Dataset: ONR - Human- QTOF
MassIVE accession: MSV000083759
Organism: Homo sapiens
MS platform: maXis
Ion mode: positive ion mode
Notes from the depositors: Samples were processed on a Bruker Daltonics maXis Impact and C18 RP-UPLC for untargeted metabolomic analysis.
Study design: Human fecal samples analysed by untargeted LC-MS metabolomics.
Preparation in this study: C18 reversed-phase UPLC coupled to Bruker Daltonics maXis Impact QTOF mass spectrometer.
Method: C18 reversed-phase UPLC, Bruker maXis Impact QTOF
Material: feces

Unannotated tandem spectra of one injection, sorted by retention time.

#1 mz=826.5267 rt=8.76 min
masses <- c(826.5255, 760.4857, 760.9850, 184.0732, 761.4891, 761.9862, 823.5453, 824.5571, 782.9954, 782.4998, 790.4700, 823.4756, 166.0908, 133.0851, 227.1267, 232.1280, 738.9658, 99.0475)
heights <- c(100, 29, 19, 13, 9, 5, 4, 4, 4, 3, 3, 3, 2, 2, 2, 2, 2, 2)

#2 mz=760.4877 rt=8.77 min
masses <- c(760.4871, 133.0852, 89.0593, 144.0769, 177.1120)
heights <- c(100, 1, 1, 1, 1)

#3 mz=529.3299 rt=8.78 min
masses <- c(529.3293, 177.1106, 527.3251, 133.0858, 321.2439, 233.1131, 89.0612, 119.0837, 419.2169, 377.2096, 171.0997, 123.0804, 289.1586, 69.0711, 123.0432, 527.6624, 144.0814)
heights <- c(100, 4, 3, 3, 2, 2, 2, 2, 2, 1, 1, 1, 1, 1, 1, 1, 1)

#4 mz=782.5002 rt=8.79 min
masses <- c(782.5004, 716.4645, 89.0594, 780.5417, 133.0867, 779.4640, 716.9588, 738.4699, 779.5156, 144.0784, 177.1113, 738.9709, 166.0909, 377.2109, 746.9670, 780.0262, 188.1023, 97.0636)
heights <- c(100, 2, 1, 1, 1, 1, 1, 1, 1, 1, 1, 1, 1, 1, 1, 1, 1, 1)

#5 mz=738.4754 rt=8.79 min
masses <- c(738.4737, 133.0858, 89.0583, 177.1102, 166.0902)
heights <- c(100, 1, 1, 1, 1)

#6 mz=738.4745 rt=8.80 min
masses <- c(738.4738, 133.0857, 177.1108, 89.0594, 735.4695)
heights <- c(100, 2, 1, 1, 1)

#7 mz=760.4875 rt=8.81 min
masses <- c(760.4873, 694.4454, 133.0856, 716.4606, 144.0764, 757.4721, 694.9523, 177.1127, 89.0593, 695.4557, 184.0727)
heights <- c(100, 2, 1, 1, 1, 1, 1, 1, 1, 1, 1)

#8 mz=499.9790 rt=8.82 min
masses <- c(499.9768, 497.9738, 133.0862, 497.3265, 135.1116, 109.1016, 89.0608, 124.0790, 196.0840, 497.2856, 265.3233, 481.3383)
heights <- c(100, 12, 9, 8, 7, 7, 7, 6, 6, 6, 6, 6)

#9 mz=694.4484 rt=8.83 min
masses <- c(694.4476, 133.0863, 177.1129)
heights <- c(100, 1, 1)

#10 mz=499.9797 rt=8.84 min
masses <- c(499.9803, 158.9622, 131.0855, 497.3188, 123.0431, 226.9508, 498.3115, 111.1176, 128.9546, 165.0927)
heights <- c(100, 12, 11, 11, 9, 7, 7, 7, 7, 7)

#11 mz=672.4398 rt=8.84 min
masses <- c(672.4340, 133.0862, 177.1125, 89.0601)
heights <- c(100, 1, 1, 1)

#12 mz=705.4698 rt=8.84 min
masses <- c(672.4340, 672.9362, 673.4370, 673.9366, 702.4293, 702.9366, 703.4330, 674.4376, 177.1117)
heights <- c(100, 71, 32, 11, 7, 6, 4, 4, 3)

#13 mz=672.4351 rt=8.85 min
masses <- c(672.4342, 133.0860, 89.0599, 177.1114)
heights <- c(100, 1, 1, 1)

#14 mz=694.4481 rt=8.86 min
masses <- c(694.4471, 691.4952, 177.1120, 692.5010, 133.0857, 89.0602)
heights <- c(100, 1, 1, 1, 1, 1)

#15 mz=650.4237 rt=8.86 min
masses <- c(650.4209, 133.0859, 89.0605, 177.1111)
heights <- c(100, 1, 1, 1)

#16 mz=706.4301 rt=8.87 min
masses <- c(672.4328, 672.9362, 673.4353, 673.9390, 703.4496, 674.4412)
heights <- c(100, 86, 39, 11, 5, 4)

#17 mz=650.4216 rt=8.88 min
masses <- c(650.4210, 647.4699, 133.0860, 89.0595, 177.1118)
heights <- c(100, 1, 1, 1, 1)

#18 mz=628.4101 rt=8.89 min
masses <- c(628.4078, 133.0853)
heights <- c(100, 1)

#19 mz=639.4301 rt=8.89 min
masses <- c(606.3943, 606.8989, 636.3931, 133.0861, 177.1117, 377.2170, 311.2960, 607.3951, 637.4102, 144.0765, 636.8977, 89.0619, 333.1857, 283.2632, 166.0880, 636.4433, 607.9009, 637.9010)
heights <- c(100, 86, 47, 35, 34, 29, 27, 24, 23, 23, 20, 19, 19, 17, 13, 12, 9, 9)

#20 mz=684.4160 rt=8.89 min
masses <- c(650.4211, 650.9216, 651.4247, 651.9251, 628.4087, 652.4300, 680.9207)
heights <- c(100, 76, 36, 9, 3, 3, 3)

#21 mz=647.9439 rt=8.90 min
masses <- c(133.0868, 89.0597, 177.1122, 144.0770, 166.0897, 645.4117, 102.0677, 221.1391, 377.2100, 606.4012, 421.2534, 531.3383, 606.8904, 155.1004)
heights <- c(100, 50, 44, 36, 25, 24, 22, 20, 19, 16, 16, 16, 16, 14)

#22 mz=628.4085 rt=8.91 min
masses <- c(628.4078, 133.0859)
heights <- c(100, 1)

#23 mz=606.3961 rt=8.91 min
masses <- c(606.3947, 603.4427, 133.0862, 89.0604, 177.1113)
heights <- c(100, 2, 1, 1, 1)

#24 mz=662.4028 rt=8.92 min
masses <- c(628.4075, 628.9105, 629.4119, 629.9153, 659.4233)
heights <- c(100, 65, 26, 7, 4)

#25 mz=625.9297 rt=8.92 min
masses <- c(623.0314, 622.0283, 624.0328, 541.0092, 540.0049, 559.0208)
heights <- c(100, 21, 16, 7, 6, 3)

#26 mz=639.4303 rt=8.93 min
masses <- c(606.3950, 606.8963, 607.3996, 607.8992, 311.2950, 636.3967)
heights <- c(100, 59, 31, 8, 3, 3)

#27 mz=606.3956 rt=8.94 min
masses <- c(606.3949, 603.4397, 604.4460, 133.0858, 89.0596, 603.3834)
heights <- c(100, 2, 1, 1, 1, 1)

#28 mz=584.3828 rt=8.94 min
masses <- c(584.3818, 133.0858, 177.1133)
heights <- c(100, 1, 1)

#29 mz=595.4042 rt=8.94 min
masses <- c(562.3696, 562.8677, 563.3716, 593.3873, 333.1890, 133.0869, 595.4053, 592.3723, 377.2136, 89.0592, 177.1121, 144.0741, 592.8690, 195.0986, 289.1648, 375.2025, 563.8691, 334.1973)
heights <- c(100, 64, 45, 28, 19, 19, 17, 17, 16, 13, 11, 8, 7, 7, 6, 6, 6, 5)

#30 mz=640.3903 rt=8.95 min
masses <- c(606.3942, 606.8976, 607.3989, 607.9026, 584.3853, 311.2948, 637.4428, 283.2612)
heights <- c(100, 63, 27, 10, 5, 4, 4, 4)

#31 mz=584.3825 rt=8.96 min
masses <- c(584.3819, 133.0859, 89.0591, 177.1107)
heights <- c(100, 1, 1, 1)

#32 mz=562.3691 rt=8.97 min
masses <- c(562.3687, 559.4175, 560.4177, 310.3112, 133.0857, 89.0585)
heights <- c(100, 2, 1, 1, 1, 1)

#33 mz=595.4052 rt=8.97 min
masses <- c(562.3676, 562.8699, 563.3718, 563.8770, 593.3956, 595.4072, 133.0854)
heights <- c(100, 59, 22, 6, 6, 3, 3)

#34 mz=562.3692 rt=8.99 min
masses <- c(562.3680, 559.4167, 310.3103, 559.1346, 560.4189, 282.2799, 560.1342, 133.0849)
heights <- c(100, 2, 1, 1, 1, 1, 1, 1)

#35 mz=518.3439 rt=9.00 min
masses <- c(518.3425, 515.3930, 516.3956, 89.0589, 133.0860, 515.3348, 177.1123)
heights <- c(100, 5, 2, 1, 1, 1, 1)

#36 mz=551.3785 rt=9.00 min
masses <- c(518.3420, 518.8427, 519.3426, 549.3759, 89.0586, 144.0767, 298.3454, 223.0631, 377.2142, 133.0877, 299.0612, 333.1886, 519.8405, 419.2295, 548.3806, 221.1361, 355.0693, 421.2373)
heights <- c(100, 37, 16, 14, 8, 7, 7, 7, 7, 6, 6, 5, 5, 5, 5, 4, 4, 4)

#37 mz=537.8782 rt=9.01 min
masses <- c(133.0863, 89.0582, 535.3912, 355.0706, 535.3636, 263.1598, 177.1101, 536.3608, 223.0641, 267.0011, 281.0494, 225.0424, 285.0091, 102.0660, 393.2310, 377.2152, 299.0662, 144.0751)
heights <- c(100, 79, 69, 60, 54, 44, 44, 34, 34, 31, 29, 27, 27, 25, 25, 24, 24, 24)

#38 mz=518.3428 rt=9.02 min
masses <- c(518.3419, 515.3915, 516.3927, 89.0596, 133.0863, 177.1122)
heights <- c(100, 2, 1, 1, 1, 1)

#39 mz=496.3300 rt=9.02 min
masses <- c(496.3295, 89.0595, 493.3387, 133.0841, 124.0793, 80.0545, 90.9791, 494.3478, 177.1089, 181.0833, 377.2094, 117.0920)
heights <- c(100, 2, 1, 1, 1, 1, 1, 1, 1, 1, 1, 1)

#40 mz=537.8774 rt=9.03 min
masses <- c(355.0692, 133.0847, 535.3640, 223.0645, 356.0639, 177.1120, 333.1849, 535.3242, 264.1613, 329.0837, 200.9495, 282.2815, 421.2896, 535.2676, 536.3716, 266.9973, 281.0661, 197.0772)
heights <- c(100, 99, 47, 44, 41, 35, 31, 30, 30, 29, 29, 27, 26, 26, 25, 25, 23, 23)

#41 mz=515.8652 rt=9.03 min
masses <- c(133.0854, 177.1119, 89.0598, 513.3569, 102.0696, 333.1898, 197.0785, 215.0653, 421.2423)
heights <- c(100, 56, 53, 46, 40, 36, 34, 28, 27)

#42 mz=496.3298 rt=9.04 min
masses <- c(496.3292, 89.0588, 133.0844, 177.1113, 494.3589, 481.3571, 421.2407, 494.3327)
heights <- c(100, 2, 1, 1, 1, 1, 1, 1)

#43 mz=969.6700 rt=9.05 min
masses <- c(969.6691, 966.5945, 967.5530)
heights <- c(100, 1, 1)

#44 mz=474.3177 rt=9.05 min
masses <- c(474.3162, 471.3626, 472.3743, 133.0878, 89.0608, 377.2117, 177.1148, 179.1008, 121.0635)
heights <- c(100, 6, 3, 3, 2, 2, 1, 1, 1)

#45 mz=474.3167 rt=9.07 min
masses <- c(474.3161, 133.0869, 471.3614, 123.0417, 472.3663, 102.0685, 200.9527, 144.0757, 87.0455)
heights <- c(100, 2, 2, 1, 1, 1, 1, 1, 1)

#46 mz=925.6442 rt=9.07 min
masses <- c(925.6451, 922.0130, 923.5622, 923.4900, 193.0856)
heights <- c(100, 1, 1, 1, 1)

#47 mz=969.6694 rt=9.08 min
masses <- c(969.6699, 967.6210, 882.6229)
heights <- c(100, 2, 1)

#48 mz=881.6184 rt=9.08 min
masses <- c(881.6180, 879.5397)
heights <- c(100, 1)

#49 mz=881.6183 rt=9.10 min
masses <- c(881.6173, 879.5612, 184.0734, 879.6225)
heights <- c(100, 1, 1, 1)

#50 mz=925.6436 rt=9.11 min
masses <- c(925.6442, 922.5684, 545.3425, 523.3556, 923.5545, 921.9900, 307.1931, 368.2177, 167.1044)
heights <- c(100, 1, 1, 1, 1, 1, 1, 1, 1)

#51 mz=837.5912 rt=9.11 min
masses <- c(837.5923, 780.6245, 835.5304, 656.6288, 834.5356)
heights <- c(100, 1, 1, 1, 1)

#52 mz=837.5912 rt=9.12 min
masses <- c(837.5908, 780.6281, 835.5305, 835.5836, 656.6392, 834.5684, 184.0767)
heights <- c(100, 1, 1, 1, 1, 1, 1)

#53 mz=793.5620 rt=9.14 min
masses <- c(793.5652, 791.5101, 605.5428, 523.3585, 790.5108, 184.0726)
heights <- c(100, 1, 1, 1, 1, 1)

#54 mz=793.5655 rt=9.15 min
masses <- c(793.5654, 791.5241, 790.5420, 605.5376, 184.0733)
heights <- c(100, 1, 1, 1, 1)

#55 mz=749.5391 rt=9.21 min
masses <- c(749.5394, 747.5403, 747.4934, 746.4768, 357.2798, 545.3431)
heights <- c(100, 3, 2, 1, 1, 1)

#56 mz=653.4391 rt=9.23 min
masses <- c(653.4373, 211.0933, 651.4308, 465.3304, 650.4402, 609.4420, 382.3535, 610.4512, 133.0822, 650.9203, 157.0861, 171.1010, 421.3493)
heights <- c(100, 24, 19, 9, 9, 5, 4, 3, 3, 3, 3, 2, 2)

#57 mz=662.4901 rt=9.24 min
masses <- c(662.4896, 659.4509, 660.4437, 311.2941, 347.2213, 213.1133, 133.1010, 363.2157, 193.1243, 136.0637)
heights <- c(100, 9, 7, 7, 5, 2, 2, 2, 2, 2)

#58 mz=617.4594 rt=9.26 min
masses <- c(617.4595, 540.0057, 558.0168, 477.9906, 393.9722, 475.9946, 455.9871, 415.9732, 413.9764, 331.9533, 351.9608, 457.9814, 317.1753, 289.9393, 290.9287, 615.4237, 333.9542, 541.0112)
heights <- c(100, 98, 38, 34, 27, 23, 22, 14, 14, 11, 10, 7, 7, 7, 7, 6, 5, 5)

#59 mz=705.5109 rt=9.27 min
masses <- c(705.5095, 703.4808, 703.4379, 184.0718, 702.4528, 702.4955, 223.1300, 648.4167)
heights <- c(100, 14, 12, 10, 8, 6, 6, 6)

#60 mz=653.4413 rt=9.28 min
masses <- c(653.4370, 651.4296, 650.4543, 426.3479, 80.9481, 211.0982, 311.2946, 425.3481, 465.3338, 297.2358, 359.2073, 651.5729, 264.2715)
heights <- c(100, 28, 14, 9, 8, 7, 7, 6, 6, 6, 6, 5, 5)

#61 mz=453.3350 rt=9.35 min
masses <- c(453.3341, 401.2231, 184.8878, 451.3391, 346.1659, 109.0996)
heights <- c(100, 16, 11, 7, 6, 5)

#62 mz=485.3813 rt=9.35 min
masses <- c(485.3815, 483.3353, 123.0427, 149.0963, 123.0805)
heights <- c(100, 4, 4, 3, 3)

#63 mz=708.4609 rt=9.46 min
masses <- c(708.4616, 705.4874, 706.4608, 387.2495, 133.0876, 184.0712)
heights <- c(100, 20, 10, 6, 5, 4)

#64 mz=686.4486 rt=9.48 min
masses <- c(686.4478, 683.4217, 237.1062, 683.4760, 147.1194, 184.8891, 135.0821, 447.3100)
heights <- c(100, 6, 5, 3, 3, 3, 3, 3)

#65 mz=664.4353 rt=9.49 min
masses <- c(664.4382, 311.2934, 661.4673, 662.4667, 475.3208, 197.0771, 167.0642, 200.9514, 267.1550)
heights <- c(100, 23, 20, 6, 3, 3, 3, 3, 3)

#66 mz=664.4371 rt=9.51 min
masses <- c(664.4363, 661.4676, 311.2921, 662.4715, 387.2521, 312.2993, 551.3404, 136.0617, 223.1265, 123.0430, 283.2625)
heights <- c(100, 24, 19, 12, 6, 5, 5, 5, 4, 3, 3)

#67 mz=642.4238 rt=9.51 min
masses <- c(642.4232, 283.2648, 387.2515, 311.2945, 345.2122, 639.6145, 121.0635, 144.0758, 587.5446, 640.4404, 242.8430, 639.4233, 123.0409, 312.2902, 184.8871, 317.1709, 140.0685, 311.1502)
heights <- c(100, 6, 6, 5, 5, 4, 4, 3, 3, 3, 3, 3, 3, 3, 3, 3, 2, 2)

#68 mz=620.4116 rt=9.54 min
masses <- c(540.0057, 477.9899, 558.0167, 393.9705, 455.9879, 475.9938, 620.4103, 413.9766, 541.0100, 415.9722, 331.9557, 351.9606, 457.9836, 289.9451, 395.9656, 291.9381, 373.9651, 333.9503)
heights <- c(100, 36, 31, 19, 19, 18, 16, 13, 12, 12, 9, 8, 6, 6, 5, 4, 4, 4)

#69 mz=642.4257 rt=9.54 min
masses <- c(642.4213, 317.1725, 311.2927, 639.3912, 283.2622, 137.0597, 223.0938, 318.1736, 284.2687, 387.2509, 181.0852, 211.0595, 285.2664, 307.1529)
heights <- c(100, 13, 10, 7, 6, 5, 5, 4, 4, 4, 4, 4, 4, 4)

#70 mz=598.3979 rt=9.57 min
masses <- c(598.3962, 595.4109, 181.0807, 301.2114)
heights <- c(100, 4, 3, 2)

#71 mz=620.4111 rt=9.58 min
masses <- c(540.0065, 477.9898, 558.0177, 393.9709, 455.9878, 475.9932, 620.4099, 415.9734, 413.9775, 541.0082, 331.9539, 457.9849, 351.9606, 289.9425, 353.9561, 478.9882, 373.9648, 395.9653)
heights <- c(100, 37, 31, 19, 17, 17, 12, 12, 11, 11, 9, 7, 7, 6, 5, 5, 4, 3)

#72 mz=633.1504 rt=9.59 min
masses <- c(633.1489, 631.4235, 357.0661, 631.5037, 598.4031, 355.0710, 356.0743, 283.0522, 80.9469, 598.8892, 629.4559, 163.0728, 225.0543, 305.1398, 329.1549, 73.0478, 266.9935, 90.9753)
heights <- c(100, 9, 5, 5, 5, 4, 4, 3, 3, 3, 3, 2, 2, 2, 2, 2, 2, 2)

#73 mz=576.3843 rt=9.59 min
masses <- c(576.3854, 573.4276, 573.3829, 209.0800, 317.1758, 574.4220, 95.0863, 574.3798, 123.0436, 263.1638, 235.1390)
heights <- c(100, 7, 5, 4, 4, 4, 3, 3, 3, 3, 3)

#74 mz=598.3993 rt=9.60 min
masses <- c(598.3972, 200.9522, 596.5969, 596.4088, 184.8888, 279.1550, 90.9755, 558.0281, 595.3953)
heights <- c(100, 6, 4, 4, 4, 3, 3, 3, 3)
